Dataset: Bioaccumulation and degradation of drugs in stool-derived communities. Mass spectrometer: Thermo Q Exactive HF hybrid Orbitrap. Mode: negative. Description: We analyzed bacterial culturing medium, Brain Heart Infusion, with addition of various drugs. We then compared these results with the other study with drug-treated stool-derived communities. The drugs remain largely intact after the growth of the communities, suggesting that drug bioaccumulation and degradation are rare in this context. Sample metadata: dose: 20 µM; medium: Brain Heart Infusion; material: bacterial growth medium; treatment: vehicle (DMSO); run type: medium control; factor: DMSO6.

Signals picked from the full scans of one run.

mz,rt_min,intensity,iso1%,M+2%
160.061,2.56,1.3e6,-,-
473.208,2.56,7.9e5,27,-
475.181,2.56,6.1e5,-,-
299.123,2.56,5.8e5,-,-
316.188,2.56,5.0e5,-,-
370.162,2.56,4.9e5,-,-
285.107,2.56,4.9e5,-,-
201.981,2.56,4.8e5,-,-
272.162,2.56,4.2e5,-,-
535.960,2.56,4.1e5,-,-
223.083,2.56,4.0e5,-,-
297.070,2.56,3.2e5,-,-
143.118,2.56,2.8e5,-,-
314.172,2.56,2.6e5,-,-
270.146,2.56,2.5e5,-,-
156.077,2.56,2.3e5,-,-
512.273,2.56,2.3e5,-,-
129.935,2.56,2.3e5,-,-
400.220,2.56,2.1e5,-,-
521.187,2.56,1.9e5,-,-
378.128,2.56,1.9e5,-,-
624.266,2.56,1.8e5,-,-
553.231,2.56,1.5e5,-,-
227.077,2.56,1.1e6,-,-
399.985,2.56,9.9e5,-,-
415.035,2.56,6.2e5,-,-
358.199,2.56,3.7e5,-,-
305.018,2.56,3.6e5,-,-
551.010,2.56,2.7e5,-,-
427.183,2.56,2.1e5,-,-
124.007,2.57,1.2e6,-,-
381.188,2.57,1.1e6,-,-
347.047,2.57,9.1e5,-,-
399.144,2.57,5.8e5,-,-
256.963,2.57,4.3e5,-,-
483.022,2.57,3.9e5,-,-
569.258,2.57,3.4e5,-,-
215.103,2.57,3.1e5,-,-
443.179,2.57,3.1e5,-,-
342.131,2.57,2.4e5,-,-
372.214,2.57,2.1e5,-,-
382.160,2.57,1.5e5,-,-
340.125,2.57,1.4e5,-,-
411.199,2.58,1.0e6,-,-
77.024,2.58,9.7e5,-,-
284.162,2.58,9.4e5,-,-
338.109,2.58,9.3e5,-,-
77.026,2.58,9.2e5,-,-
129.032,2.58,7.5e5,-,-
602.284,2.58,7.4e5,35,-
356.146,2.58,7.3e5,-,-
185.056,2.58,7.2e5,-,-
170.045,2.58,6.8e5,-,-
132.029,2.58,6.6e5,-,-
499.205,2.58,6.5e5,28,-
202.108,2.58,4.4e5,-,-
127.629,2.58,3.9e5,-,-
201.051,2.58,3.9e5,-,-
128.442,2.58,3.9e5,-,-
98.024,2.58,3.4e5,-,-
245.133,2.58,3.0e5,-,-
167.020,2.58,2.9e5,-,-
200.056,2.58,1.9e5,-,-
251.104,2.58,1.4e6,-,-
188.056,2.58,1.3e6,-,-
216.051,2.58,1.2e6,-,-
346.162,2.58,1.2e6,-,-
249.091,2.58,1.0e6,-,-
193.071,2.58,9.8e5,-,-
278.982,2.58,9.4e5,-,-
87.008,2.58,8.6e5,-,-
332.183,2.58,8.5e5,-,-
115.003,2.58,8.2e5,-,-
173.056,2.58,8.1e5,-,-
131.034,2.58,8.0e5,-,-
144.029,2.58,8.0e5,-,-
217.029,2.58,7.5e5,-,-
371.266,2.58,5.8e5,-,-
242.078,2.58,4.7e5,-,-
176.056,2.58,4.7e5,-,-
262.093,2.58,4.5e5,-,-
114.055,2.58,3.9e5,-,-
126.019,2.58,3.6e5,-,-
416.132,2.58,3.5e5,-,-
207.051,2.58,3.2e5,-,-
327.131,2.58,3.2e5,-,-
204.051,2.58,3.2e5,-,-
393.188,2.58,2.9e5,-,-
247.093,2.58,2.9e5,-,-
171.040,2.58,2.6e5,-,-
302.561,2.58,2.2e5,-,-
357.215,2.58,2.2e5,-,-
322.141,2.58,1.9e5,-,-
278.115,2.58,1.4e5,-,-
175.024,2.59,1.5e6,-,-
129.018,2.59,1.2e6,-,-
344.183,2.59,1.1e6,-,-
328.115,2.59,1.1e6,-,-
354.131,2.59,1.0e6,-,-
293.115,2.59,7.1e5,-,-
279.099,2.59,7.1e5,-,-
232.028,2.59,3.8e5,-,-
117.928,2.59,3.4e5,-,-
222.077,2.59,2.9e5,-,-
95.013,2.59,2.3e5,-,-
246.062,2.59,2.0e5,-,-
85.028,2.60,1.4e6,-,-
682.379,2.60,1.3e6,45,-
440.251,2.60,1.1e6,27,-
186.041,2.60,1.1e6,-,-
301.152,2.60,1.0e6,-,-
112.011,2.60,9.3e5,-,-
470.189,2.60,5.2e5,-,-
259.007,2.60,5.1e5,-,-
264.110,2.60,4.1e5,-,-
213.001,2.60,3.4e5,-,-
415.220,2.60,2.1e5,-,-
218.116,2.60,1.9e5,-,-
666.348,2.60,1.3e6,33,-
177.040,2.60,1.3e6,-,-
583.310,2.60,9.1e5,25,-
704.309,2.60,7.4e5,44,-
132.066,2.60,5.6e5,-,-
439.220,2.60,4.0e5,-,-
275.089,2.60,3.8e5,-,-
640.332,2.61,1.4e6,29,-
188.092,2.61,1.4e6,-,-
447.192,2.61,1.3e6,25,-
205.065,2.61,1.0e6,-,-
302.172,2.61,9.4e5,19,-
353.157,2.61,7.9e5,-,-
774.333,2.61,7.6e5,-,-
435.200,2.61,7.0e5,-,-
228.062,2.61,6.8e5,-,-
292.130,2.61,5.8e5,-,-
335.146,2.61,5.2e5,-,-
121.029,2.61,3.1e5,-,-
343.199,2.61,2.7e5,-,-
445.231,2.61,2.5e5,-,-
469.206,2.61,2.0e5,-,-
124.040,2.61,1.5e5,-,-
133.016,2.61,1.4e5,-,-
576.235,2.62,8.7e5,-,-
286.104,2.62,4.7e5,-,-
104.034,2.62,4.6e5,-,-
129.103,2.62,3.9e5,-,-
159.040,2.62,3.9e5,-,-
407.167,2.62,3.4e5,-,-
333.973,2.62,2.1e5,-,-
233.078,2.62,2.0e5,-,-
431.142,2.62,9.2e5,-,-
185.056,2.62,6.5e5,-,-
261.073,2.62,5.5e5,-,-
351.105,2.62,5.2e5,-,-
329.060,2.62,4.5e5,-,-
153.066,2.62,2.7e5,-,-
473.153,2.62,2.7e5,-,-
327.118,2.62,2.1e5,-,-
141.066,2.62,2.1e5,-,-
433.194,2.63,3.9e5,-,-
373.123,2.63,3.4e5,-,-
250.094,2.63,3.4e5,-,-
64.783,2.63,2.5e5,-,-
406.183,2.63,2.4e5,-,-
64.782,2.63,2.3e5,-,-
359.055,2.63,1.8e5,-,-
327.131,2.63,1.7e5,-,-
275.071,2.64,7.9e5,-,-
854.428,2.64,5.4e5,48,-
576.272,2.64,4.1e5,-,-
277.123,2.64,2.3e5,-,-
487.241,2.64,2.3e5,-,-
365.156,2.64,2.1e5,-,-
312.120,2.64,1.7e5,-,-
331.113,2.65,5.3e5,-,-
435.246,2.65,5.3e5,-,-
436.157,2.65,1.1e6,-,-
395.131,2.65,8.9e5,-,-
355.199,2.65,6.9e5,-,-
242.126,2.65,4.4e5,-,-
171.040,2.65,4.0e5,-,-
505.197,2.65,2.8e5,-,-
202.035,2.65,2.5e5,-,-
438.210,2.66,1.2e6,-,-
156.066,2.66,1.1e6,-,-
209.066,2.66,1.0e6,-,-
281.114,2.66,9.8e5,-,-
315.093,2.66,9.5e5,-,-
354.141,2.66,8.3e5,-,-
130.061,2.66,5.3e5,-,-
310.097,2.66,3.8e5,-,-
202.072,2.66,3.5e5,-,-
215.115,2.66,3.1e5,-,-
327.168,2.66,1.7e5,-,-
389.131,2.66,1.6e5,-,-
412.220,2.67,1.4e6,22,-
316.115,2.67,1.4e6,-,-
278.981,2.67,1.4e6,-,-
348.123,2.67,1.4e6,-,-
229.047,2.67,1.3e6,-,-
